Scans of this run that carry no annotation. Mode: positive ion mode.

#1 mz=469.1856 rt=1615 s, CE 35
{229.009, 4}
{246.956, 11}
{265.079, 2}
{289.082, 3}
{293.190, 1}
{306.977, 33}
{318.927, 3}
{331.122, 5}
{349.035, 19}
{361.146, 1}
{367.026, 12}
{391.026, 26}
{409.037, 100}
{451.064, 5}

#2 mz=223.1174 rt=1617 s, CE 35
{82.943, 1}
{127.045, 2}
{144.867, 16}
{152.014, 8}
{153.052, 1}
{162.957, 100}
{165.007, 1}
{177.063, 5}
{182.074, 1}
{193.007, 2}
{195.208, 3}
{205.073, 21}
{207.076, 12}
{208.961, 2}

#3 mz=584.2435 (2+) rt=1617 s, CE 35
{349.353, 39}
{361.058, 54}
{421.989, 59}
{435.371, 37}
{454.169, 60}
{472.316, 50}
{493.636, 37}
{499.415, 47}
{547.362, 52}
{551.942, 38}
{554.601, 69}
{565.503, 100}
{566.461, 83}
{576.197, 70}

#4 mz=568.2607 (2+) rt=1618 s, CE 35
{423.234, 20}
{433.318, 18}
{434.004, 19}
{438.268, 30}
{454.028, 72}
{454.909, 100}
{455.836, 32}
{467.844, 24}
{491.376, 38}
{496.370, 18}
{502.540, 23}
{549.665, 27}
{550.828, 19}
{559.618, 22}

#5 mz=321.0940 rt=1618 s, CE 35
{159.077, 28}
{187.018, 17}
{193.189, 17}
{210.029, 15}
{217.095, 15}
{219.022, 23}
{230.974, 39}
{242.969, 19}
{261.015, 33}
{275.148, 39}
{284.968, 41}
{289.191, 16}
{303.207, 100}
{311.381, 17}

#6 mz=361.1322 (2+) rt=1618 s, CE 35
{144.988, 11}
{162.952, 19}
{198.918, 11}
{219.940, 16}
{222.992, 16}
{249.394, 22}
{250.009, 100}
{301.060, 4}
{309.993, 18}
{330.895, 36}
{343.224, 5}
{379.102, 6}
{439.192, 34}
{499.205, 77}

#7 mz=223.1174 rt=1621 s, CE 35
{126.982, 2}
{144.962, 14}
{151.983, 8}
{153.154, 1}
{162.883, 100}
{177.042, 4}
{181.998, 2}
{186.883, 2}
{195.207, 2}
{205.045, 18}
{206.966, 13}
{208.981, 2}

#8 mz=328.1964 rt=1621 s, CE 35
{102.996, 5}
{120.965, 100}
{149.060, 2}
{157.089, 6}
{158.086, 3}
{166.003, 4}
{234.247, 2}
{239.134, 5}
{240.245, 11}
{265.986, 2}
{282.320, 7}
{310.157, 9}
{310.927, 2}
{321.685, 2}

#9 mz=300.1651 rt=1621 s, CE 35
{89.008, 2}
{103.064, 3}
{120.962, 100}
{280.962, 1}
{286.166, 4}
{291.215, 1}

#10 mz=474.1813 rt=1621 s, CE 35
{213.037, 1}
{231.090, 6}
{248.049, 1}
{248.994, 8}
{357.112, 3}
{362.151, 4}
{363.174, 2}
{375.114, 10}
{392.356, 7}
{392.991, 41}
{410.748, 100}
{420.960, 1}
{455.136, 3}
{456.454, 3}

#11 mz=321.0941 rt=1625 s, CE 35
{159.173, 29}
{163.001, 13}
{200.968, 14}
{205.113, 20}
{214.866, 32}
{219.087, 19}
{261.001, 16}
{263.099, 20}
{275.157, 16}
{284.155, 19}
{285.177, 26}
{303.252, 100}
{312.166, 34}
{315.075, 16}

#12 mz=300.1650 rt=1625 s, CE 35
{88.995, 2}
{102.968, 4}
{120.963, 100}
{281.169, 5}
{281.946, 5}
{286.076, 3}

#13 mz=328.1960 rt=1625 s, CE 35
{103.096, 7}
{121.034, 100}
{157.023, 3}
{158.028, 1}
{166.051, 4}
{239.191, 3}
{240.238, 2}
{242.128, 2}
{247.228, 2}
{274.931, 1}
{282.825, 7}
{285.321, 1}
{310.153, 4}
{319.304, 2}

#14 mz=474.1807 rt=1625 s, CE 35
{213.035, 3}
{230.992, 9}
{248.826, 10}
{270.968, 1}
{357.006, 4}
{374.261, 3}
{374.944, 19}
{392.864, 59}
{410.353, 32}
{411.005, 100}
{455.308, 2}

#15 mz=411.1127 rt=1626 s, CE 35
{215.089, 4}
{231.013, 19}
{248.798, 20}
{260.993, 7}
{263.115, 5}
{277.037, 4}
{294.969, 4}
{309.029, 5}
{321.014, 8}
{351.073, 7}
{374.334, 4}
{375.056, 13}
{392.476, 20}
{393.163, 100}

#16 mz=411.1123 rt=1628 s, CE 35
{126.952, 4}
{230.991, 31}
{248.877, 15}
{261.088, 6}
{263.115, 5}
{277.094, 10}
{290.927, 3}
{321.007, 5}
{349.221, 4}
{350.923, 4}
{357.168, 3}
{375.029, 13}
{392.449, 31}
{393.102, 100}

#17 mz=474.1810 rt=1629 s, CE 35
{213.030, 1}
{231.082, 7}
{248.868, 10}
{356.901, 3}
{374.273, 2}
{374.950, 15}
{392.351, 7}
{393.085, 40}
{409.306, 1}
{410.830, 100}
{455.283, 1}

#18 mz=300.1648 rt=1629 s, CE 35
{89.003, 2}
{102.969, 4}
{121.036, 100}
{281.015, 1}
{281.997, 11}
{282.721, 44}
{286.077, 2}

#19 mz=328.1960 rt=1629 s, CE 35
{103.036, 8}
{121.032, 100}
{156.979, 3}
{166.030, 2}
{239.193, 1}
{240.207, 2}
{282.695, 5}
{309.244, 2}
{310.154, 6}

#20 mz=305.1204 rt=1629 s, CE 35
{143.058, 100}
{165.006, 3}
{173.071, 2}
{177.060, 2}
{183.135, 13}
{185.152, 9}
{203.101, 7}
{224.751, 3}
{248.748, 2}
{259.008, 11}
{260.936, 3}
{266.253, 3}
{277.166, 5}
{287.257, 20}

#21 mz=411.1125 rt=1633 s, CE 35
{126.985, 4}
{215.228, 3}
{231.081, 23}
{248.974, 13}
{277.007, 4}
{294.768, 2}
{313.211, 3}
{321.083, 4}
{349.199, 2}
{374.312, 2}
{375.019, 12}
{392.328, 8}
{392.996, 100}
{402.410, 3}

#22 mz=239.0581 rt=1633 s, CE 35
{83.044, 2}
{101.000, 5}
{132.947, 5}
{150.965, 1}
{220.993, 100}

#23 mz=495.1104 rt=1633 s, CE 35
{347.158, 1}
{373.288, 1}
{395.022, 1}
{409.308, 4}
{449.229, 1}
{451.188, 100}
{476.406, 1}
{477.189, 3}

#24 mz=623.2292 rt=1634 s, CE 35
{231.156, 30}
{248.915, 20}
{314.758, 14}
{362.358, 14}
{375.035, 31}
{393.026, 67}
{401.383, 15}
{410.700, 100}
{411.496, 13}
{482.217, 15}
{577.230, 23}
{605.296, 45}
{606.688, 19}
{611.772, 17}

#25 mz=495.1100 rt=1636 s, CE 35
{405.291, 2}
{409.322, 3}
{451.227, 100}
{476.215, 2}
{477.261, 3}

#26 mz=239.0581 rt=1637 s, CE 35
{82.939, 2}
{101.033, 5}
{132.927, 5}
{150.932, 1}
{220.985, 100}

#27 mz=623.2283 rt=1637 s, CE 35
{230.951, 35}
{248.905, 29}
{252.872, 14}
{357.164, 22}
{375.093, 38}
{392.916, 93}
{395.257, 19}
{410.849, 100}
{461.100, 17}
{476.190, 18}
{482.260, 48}
{523.170, 15}
{577.175, 60}
{605.380, 43}

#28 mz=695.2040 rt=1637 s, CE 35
{239.222, 27}
{263.151, 63}
{353.088, 100}
{446.537, 21}
{503.290, 18}
{510.688, 13}
{533.227, 12}
{574.643, 13}
{575.476, 16}
{606.907, 12}
{662.894, 27}
{676.504, 44}
{677.472, 42}
{683.053, 19}

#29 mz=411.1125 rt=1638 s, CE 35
{215.187, 28}
{231.032, 13}
{231.981, 10}
{249.003, 26}
{278.159, 14}
{280.116, 17}
{282.123, 17}
{313.290, 19}
{365.952, 19}
{375.682, 22}
{376.298, 13}
{393.287, 58}
{394.151, 100}
{403.310, 22}

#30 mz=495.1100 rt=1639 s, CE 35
{347.122, 1}
{363.103, 1}
{365.074, 1}
{409.235, 3}
{449.091, 1}
{451.258, 100}
{477.236, 4}

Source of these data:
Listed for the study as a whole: Petroselinum crispum, blank sample
Instrument: LTQ-FT (Thermo Fisher Scientific)
Sample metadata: organism: Petroselinum crispum; treatment: cultivation shelf grown, 15N labeled; cultivar: Paramount
Data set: LC-MS analysis of parsley
Repository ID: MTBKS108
